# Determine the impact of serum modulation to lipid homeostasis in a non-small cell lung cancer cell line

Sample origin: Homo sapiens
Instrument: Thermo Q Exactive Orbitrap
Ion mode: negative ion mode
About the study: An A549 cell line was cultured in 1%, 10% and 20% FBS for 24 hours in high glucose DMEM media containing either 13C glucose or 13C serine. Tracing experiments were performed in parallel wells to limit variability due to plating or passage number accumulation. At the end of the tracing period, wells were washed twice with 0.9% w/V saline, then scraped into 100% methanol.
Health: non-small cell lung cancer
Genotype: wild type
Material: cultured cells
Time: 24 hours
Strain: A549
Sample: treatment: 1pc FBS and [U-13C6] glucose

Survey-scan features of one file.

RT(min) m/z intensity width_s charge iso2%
20.54 1052.234 4.6e4 18 - -
20.54 860.194 4.4e4 7 - -
20.55 1002.239 5.9e4 19 - -
20.55 1014.181 4.3e4 6 - -
20.56 687.111 5.3e4 19 - -
20.57 886.174 7.2e4 31 - -
20.57 1015.176 6.6e4 31 - -
20.58 1063.275 5.3e4 10 - -
20.58 1130.267 4.7e4 8 - -
20.59 874.213 5.1e4 7 - -
20.59 609.559 4.4e4 8 - -
20.60 765.631 1.6e5 11 1 -
20.60 482.467 9.6e4 51 - -
20.60 913.671 6.8e4 11 - -
20.60 708.619 5.8e4 4 - -
20.60 1066.254 4.4e4 6 - -
20.61 811.178 6.3e4 28 - -
20.61 551.542 5.1e4 14 - -
20.61 841.187 5.0e4 35 - -
20.62 898.779 2.5e5 6 1 65
20.62 832.704 2.3e5 6 1 47
20.62 946.701 2.0e5 7 1 53
20.62 889.682 1.7e5 5 1 -
20.62 930.651 1.4e5 6 1 -
20.62 910.819 1.1e5 4 - -
20.62 906.806 9.9e4 5 1 108
20.62 950.716 9.4e4 5 - -
20.62 895.702 8.5e4 4 - -
20.62 1008.670 8.0e4 5 1 -
20.62 806.614 7.4e4 5 - -
20.62 936.672 7.0e4 3 - -
20.62 835.653 6.8e4 11 - -
20.62 838.726 6.5e4 4 - -
20.62 960.749 5.9e4 3 - -
20.62 377.097 5.1e4 20 - -
20.62 949.227 4.9e4 24 - -
20.62 923.211 4.5e4 11 - -
20.63 847.690 1.6e5 12 - -
20.63 902.792 1.3e5 5 1 79
20.63 836.719 9.2e4 5 - -
20.63 952.722 7.5e4 5 - -
20.63 846.752 6.1e4 4 - -
20.63 912.826 5.5e4 3 - -
20.63 549.563 5.5e4 6 - -
20.63 962.756 5.2e4 2 - -
20.63 920.621 5.1e4 4 - -
20.63 483.443 4.7e4 3 - -
20.63 1005.195 4.6e4 9 - -
20.65 481.463 2.7e5 55 - -
20.65 525.490 5.4e4 14 - -
20.66 581.565 7.8e4 5 - -
20.66 859.198 7.1e4 101 - -
20.66 922.199 5.6e4 52 - -
20.66 655.162 5.1e4 13 - -
20.66 248.961 5.1e4 11 - -
20.66 905.200 5.1e4 10 - -
20.66 849.123 4.5e4 10 - -
20.66 719.133 4.4e4 8 - -
20.67 767.657 1.6e5 5 1 -
20.67 1185.238 5.3e4 12 - -
20.67 655.120 4.7e4 4 - -
20.68 653.662 2.5e5 5 1 -
20.68 688.633 1.7e5 6 - -
20.68 813.648 1.1e5 7 1 -
20.68 535.547 5.2e4 9 - -
20.68 986.213 4.8e4 6 - -
20.69 708.678 1.4e5 5 1 74
20.70 702.658 7.7e4 5 - -
20.70 714.699 4.5e4 2 - -
20.71 696.639 1.8e5 5 1 68
20.71 704.665 1.4e5 5 1 98
20.71 712.692 8.1e4 5 - -
20.71 703.661 6.2e4 3 - -
20.71 543.501 6.1e4 14 - -
20.71 257.819 5.0e4 19 - -
20.72 709.614 1.1e5 6 1 -
20.72 686.611 6.6e4 4 - -
20.72 830.654 6.4e4 8 - -
20.72 255.822 5.9e4 11 - -
20.73 826.640 1.9e5 9 1 42
20.73 999.262 6.6e4 13 - -
20.73 844.652 6.0e4 12 - -
20.73 789.212 4.9e4 5 - -
20.73 793.138 4.9e4 10 - -
20.73 1049.191 4.8e4 10 - -
20.73 1045.720 4.6e4 10 - -
20.73 483.443 4.5e4 4 - -
20.73 949.227 4.4e4 7 - -
20.75 219.845 4.9e4 10 - -
20.76 967.830 5.2e4 4 - -
20.76 1113.206 5.0e4 11 - -
20.76 383.143 4.9e4 11 - -
20.76 985.178 4.8e4 11 - -
20.78 857.151 5.0e4 15 - -
20.78 687.111 5.0e4 10 - -
20.80 868.738 2.3e5 6 - -
20.80 876.759 1.9e5 17 - -
20.80 880.778 1.7e5 5 - -
20.80 852.688 1.1e5 6 1 68
20.80 656.579 1.1e5 7 - -
20.80 924.685 6.6e4 5 - -
20.80 876.658 5.5e4 4 - -
20.80 888.803 5.3e4 5 - -
20.81 666.608 2.4e5 5 1 -
20.81 846.667 1.8e5 10 1 28
20.81 870.745 1.7e5 5 - -
20.81 882.785 1.3e5 5 1 71
20.81 607.111 6.1e4 15 - -
20.81 231.932 5.7e4 18 - -
20.81 890.811 5.4e4 3 - -
20.81 298.157 4.4e4 11 - -
20.82 878.771 1.8e5 6 - -
20.82 953.704 5.8e4 8 - -
20.82 1077.728 5.4e4 7 - -
20.82 803.634 5.0e4 12 - -
20.82 804.638 4.9e4 6 - -
20.83 800.624 2.0e5 17 1 -
20.83 1116.249 4.5e4 7 - -
20.84 789.777 6.9e4 6 - -
20.84 719.132 4.8e4 6 - -
20.84 1180.261 4.5e4 7 - -
20.84 924.207 4.4e4 7 - -
20.85 1119.223 5.0e4 3 - -
20.85 565.559 4.3e4 6 - -
20.86 551.542 5.4e4 11 - -
20.86 983.230 4.6e4 7 - -
20.86 950.166 4.5e4 3 - -
20.86 949.226 4.3e4 7 - -
20.87 916.701 6.1e4 11 - -
20.87 858.686 5.8e4 8 - -
20.87 874.213 5.5e4 40 2 -
20.87 1055.208 4.7e4 12 - -
20.88 1063.274 4.8e4 8 - -
20.90 917.705 1.3e5 14 1 80
20.90 907.630 6.0e4 14 - -
20.90 933.758 5.2e4 10 - -
20.90 919.215 4.7e4 11 - -
20.90 848.702 4.3e4 5 - -
20.91 850.642 2.2e5 7 1 38
20.91 935.765 4.5e4 4 - -
20.91 841.187 4.5e4 7 - -
20.92 917.659 1.6e5 14 1 31
20.92 914.695 1.1e5 14 1 -
20.92 921.718 9.2e4 15 1 71
20.92 854.654 5.8e4 4 - -
20.92 931.752 5.4e4 8 - -
20.92 905.737 5.2e4 5 - -
20.92 907.743 4.8e4 8 - -
20.92 986.214 4.7e4 12 - -
20.92 831.668 4.6e4 5 - -
20.93 876.690 2.0e5 13 1 -
20.93 872.743 1.7e5 13 - -
20.93 929.694 1.4e5 13 1 -
20.93 539.505 9.1e4 52 - -
20.93 852.672 6.9e4 11 - -
20.93 888.679 6.2e4 17 - -
20.93 817.142 4.6e4 7 - -
20.94 869.733 2.4e5 13 - -
20.94 995.677 1.2e5 12 1 -
20.94 883.779 1.1e5 12 - -
20.94 893.813 8.3e4 11 - -
20.94 693.628 7.3e4 4 - -
20.94 892.726 7.1e4 4 - -
20.94 985.648 7.1e4 12 - -
20.94 933.709 5.6e4 11 - -
20.94 943.743 4.8e4 4 - -
20.94 783.146 4.7e4 5 - -
20.95 879.767 2.3e5 13 - -
20.95 867.726 2.2e5 14 - -
20.95 799.676 1.3e5 9 1 -
20.95 885.786 1.2e5 11 1 96
20.95 804.637 5.7e4 8 - -
20.95 533.118 5.4e4 20 - -
20.95 696.638 4.9e4 4 - -
20.96 881.773 1.6e5 12 - -
20.96 889.800 1.2e5 12 1 75
20.96 682.595 7.1e4 5 - -
20.97 439.416 5.9e4 216 - -
20.97 973.210 5.5e4 36 - -
20.97 869.182 4.8e4 7 - -
20.97 1005.195 4.7e4 18 - -
20.97 806.644 4.5e4 4 - -
20.98 802.631 7.9e4 16 - -
20.98 811.178 4.7e4 10 - -
20.98 231.932 4.7e4 11 - -
20.99 759.766 1.3e5 7 1 -
20.99 851.669 1.2e5 14 - -
20.99 1073.199 5.7e4 18 - -
20.99 553.504 5.0e4 13 - -
20.99 506.126 4.4e4 6 - -
20.99 934.650 4.3e4 4 - -
21.00 858.712 6.9e4 4 - -
21.00 931.702 5.7e4 9 - -
21.00 750.144 4.3e4 11 - -
21.01 525.472 7.2e4 126 - -
21.01 527.468 6.4e4 46 - -
21.01 551.505 5.0e4 5 - -
21.03 293.180 5.1e4 11 - -
21.05 1055.208 4.4e4 5 - -
21.06 847.159 4.7e4 5 - -
21.08 495.479 2.0e5 58 1 -
21.08 943.198 5.2e4 24 - -
21.09 461.100 4.8e4 5 - -
21.09 1183.237 4.8e4 26 - -
21.11 577.594 5.8e4 6 - -
21.12 726.689 1.1e5 5 - -
21.12 730.703 8.4e4 4 - -
21.12 1113.205 5.7e4 100 - -
21.12 599.147 4.8e4 21 - -
21.12 732.710 4.8e4 3 - -
21.13 700.607 1.5e5 5 1 -
21.13 716.658 1.2e5 4 - -
21.13 728.696 1.0e5 5 - -
21.13 714.651 1.0e5 5 - -
21.13 722.676 9.1e4 5 - -
21.13 706.627 5.5e4 2 - -
21.14 724.682 9.1e4 5 1 -
21.14 423.421 8.3e4 9 - -
21.14 664.628 7.7e4 5 - -
21.14 718.666 7.2e4 4 - -
21.14 784.629 5.8e4 8 - -
21.15 680.624 1.2e5 5 1 -
21.15 670.594 5.5e4 4 - -
21.15 483.443 4.4e4 10 - -
21.16 1119.223 4.7e4 21 - -
21.17 1136.210 9.6e4 186 - -
21.17 923.211 5.2e4 21 - -
21.17 855.202 5.2e4 48 - -
21.17 1045.719 4.5e4 3 - -
21.18 924.207 5.5e4 29 - -
21.18 860.194 4.5e4 9 - -
21.18 1046.208 4.4e4 8 - -
21.19 1017.217 5.8e4 17 - -
21.19 839.669 5.5e4 5 - -
21.20 793.663 1.8e5 7 1 -
21.22 858.187 5.5e4 46 - -
21.22 1078.194 4.4e4 4 - -
21.22 506.126 4.4e4 15 - -
21.23 900.723 1.9e5 6 1 26
21.23 1199.220 1.2e5 190 - -
21.23 906.744 1.1e5 6 1 -
21.23 889.189 5.3e4 22 - -
21.23 591.610 5.0e4 9 - -
21.23 1007.212 4.9e4 7 - -
21.24 890.694 6.5e4 4 - -
21.24 857.151 5.9e4 87 - -
21.24 327.180 4.4e4 28 - -
21.26 299.866 5.8e4 120 - -
21.26 1177.219 4.5e4 13 - -
21.27 1049.191 6.4e4 33 - -
21.29 1137.213 6.1e4 42 - -
21.30 854.672 8.7e4 8 1 49
21.30 1073.199 6.5e4 207 - -
21.30 524.514 4.4e4 7 - -
21.31 599.566 7.8e4 7 - -
21.31 858.686 5.9e4 8 - -
21.32 255.822 6.4e4 126 - -
21.32 551.164 4.7e4 26 - -
21.33 720.656 5.7e4 5 - -
21.33 810.198 5.1e4 13 - -
21.33 783.145 4.4e4 38 - -
21.34 687.111 5.1e4 58 - -
21.34 905.200 4.9e4 14 - -
21.34 661.145 4.7e4 50 - -
21.35 811.178 5.2e4 15 - -
21.35 831.824 4.6e4 7 - -
21.36 873.715 1.2e5 15 1 -
21.38 825.176 5.5e4 23 - -
21.40 483.443 4.4e4 4 - -
21.41 1008.183 1.0e5 179 - -
21.41 944.169 9.2e4 186 - -
21.41 884.729 6.3e4 3 - -
21.41 221.843 4.4e4 10 - -
21.42 847.720 5.3e4 4 - -
21.43 248.961 4.8e4 20 - -
21.43 848.724 4.6e4 5 - -
21.44 702.669 1.9e5 5 1 101
21.44 832.669 1.3e5 9 1 66
21.44 726.748 1.2e5 5 1 73
21.44 727.685 4.8e4 4 - -
21.45 706.681 2.5e5 6 1 -
21.45 716.715 2.1e5 5 1 62
21.45 722.735 1.4e5 5 1 96
21.45 720.728 1.1e5 5 1 -
21.45 690.633 8.6e4 6 - -
21.45 688.627 8.2e4 5 - -
21.45 835.679 7.9e4 8 1 69
21.45 846.717 5.2e4 6 - -
21.46 509.495 2.2e5 39 - -
21.46 711.630 1.0e5 6 1 -
21.46 692.640 5.7e4 4 - -
21.46 730.761 4.9e4 4 - -
21.48 801.813 7.8e4 8 1 -
21.48 571.533 5.3e4 20 - -
21.48 923.211 4.5e4 5 - -
21.50 510.498 8.1e4 36 - -
21.51 1185.238 5.7e4 44 - -
21.51 878.673 5.4e4 5 - -
21.51 1063.274 4.7e4 6 - -
21.51 1185.295 4.7e4 8 - -
21.51 261.892 4.4e4 20 - -
21.53 1071.194 2.1e5 198 1 -
21.53 816.141 6.5e4 196 - -
21.53 825.176 4.9e4 4 - -
21.53 1177.219 4.6e4 8 - -
21.54 1005.196 5.2e4 29 - -
21.56 1135.207 2.0e5 185 - -
21.56 733.563 7.0e4 6 - -
21.56 811.177 4.3e4 10 - -
21.57 1119.223 5.4e4 19 - -
21.62 1007.180 2.1e5 198 - -
21.62 945.737 6.7e4 22 1 -
21.62 1183.237 5.6e4 22 - -
21.62 1049.191 5.0e4 54 - -
21.62 1174.248 4.5e4 4 - -
21.62 630.116 4.3e4 30 - -
21.63 567.538 6.0e4 71 - -
21.63 949.751 4.9e4 17 - -
21.64 880.155 8.4e4 193 - -
21.64 924.207 4.4e4 11 - -
21.65 696.657 6.3e4 5 - -
21.65 943.731 4.9e4 14 1 -
21.66 985.178 6.1e4 105 - -
21.66 248.961 4.7e4 11 - -
21.67 553.504 6.8e4 130 - -
21.67 951.758 4.5e4 12 - -
21.69 947.744 7.1e4 18 1 -
21.69 942.728 6.3e4 23 - -
21.70 888.735 6.4e4 18 - -
21.70 619.643 4.6e4 7 - -
21.71 1014.180 5.0e4 17 - -
21.71 761.162 4.9e4 30 - -
21.73 987.225 4.6e4 13 - -
21.75 887.731 1.1e5 15 - -
21.75 710.662 5.0e4 3 - -
21.76 523.510 1.4e5 68 - -
21.76 1065.253 7.4e4 52 - -
21.78 796.179 4.8e4 27 - -
21.79 817.142 5.5e4 143 - -
21.80 916.710 5.8e4 26 - -
21.80 869.182 5.0e4 27 - -
21.81 506.126 5.7e4 30 - -
21.81 297.869 5.3e4 139 - -
21.81 810.197 5.3e4 43 - -
21.81 738.144 4.6e4 5 - -
21.82 524.514 5.8e4 39 - -
21.82 919.720 5.0e4 16 - -
21.83 923.734 4.4e4 15 - -
21.85 1007.211 5.1e4 27 - -
21.86 1052.235 6.2e4 210 - -
21.87 881.156 6.0e4 186 - -
21.87 921.164 5.7e4 98 - -
21.87 921.727 5.1e4 20 - -
21.89 1040.228 4.4e4 11 - -
21.90 451.453 6.4e4 14 - -
21.91 783.145 5.0e4 12 - -
21.92 592.100 7.8e4 228 - -
21.92 1009.184 7.1e4 225 - -
21.92 1183.236 5.0e4 11 - -
21.95 1185.238 5.0e4 28 - -
21.96 1063.274 5.3e4 27 - -
21.97 1045.720 5.5e4 93 - -
21.97 843.862 5.0e4 10 - -
22.01 565.145 4.7e4 28 - -
22.02 856.688 1.1e5 8 1 56
22.02 861.705 5.3e4 5 1 73
22.04 1174.244 4.6e4 4 - -
22.04 753.128 4.6e4 5 - -
22.06 647.130 4.3e4 21 - -
22.07 538.530 6.1e4 46 - -
22.08 1137.213 5.8e4 143 - -
22.08 722.672 5.3e4 4 - -
22.08 477.086 4.4e4 6 - -
22.09 687.111 5.3e4 8 - -
22.15 1110.222 4.9e4 12 - -
22.15 1127.289 4.7e4 4 - -
22.16 656.341 6.5e4 128 - -
22.17 1037.224 4.5e4 8 - -
22.17 261.892 4.4e4 24 - -
22.18 537.526 1.6e5 32 - -
22.18 257.819 6.6e4 116 - -
22.19 987.224 5.2e4 12 - -
22.19 599.564 4.6e4 15 - -
22.19 789.212 4.6e4 27 - -
22.21 219.845 6.1e4 126 - -
22.21 761.162 4.5e4 18 - -
22.21 783.144 4.5e4 15 - -
22.25 1104.242 4.7e4 78 - -
22.27 768.715 4.8e4 8 - -
22.29 945.170 6.7e4 184 - -
22.31 986.212 4.6e4 15 - -
22.31 753.128 4.4e4 20 - -
22.32 1174.239 5.2e4 14 - -
22.33 658.338 6.4e4 124 - -
22.33 1007.211 5.0e4 6 - -
22.34 1119.222 6.8e4 162 - -
22.34 873.194 4.8e4 5 - -
22.35 825.175 6.7e4 83 - -
22.39 283.264 4.4e4 27 - -
22.41 924.206 5.9e4 126 - -
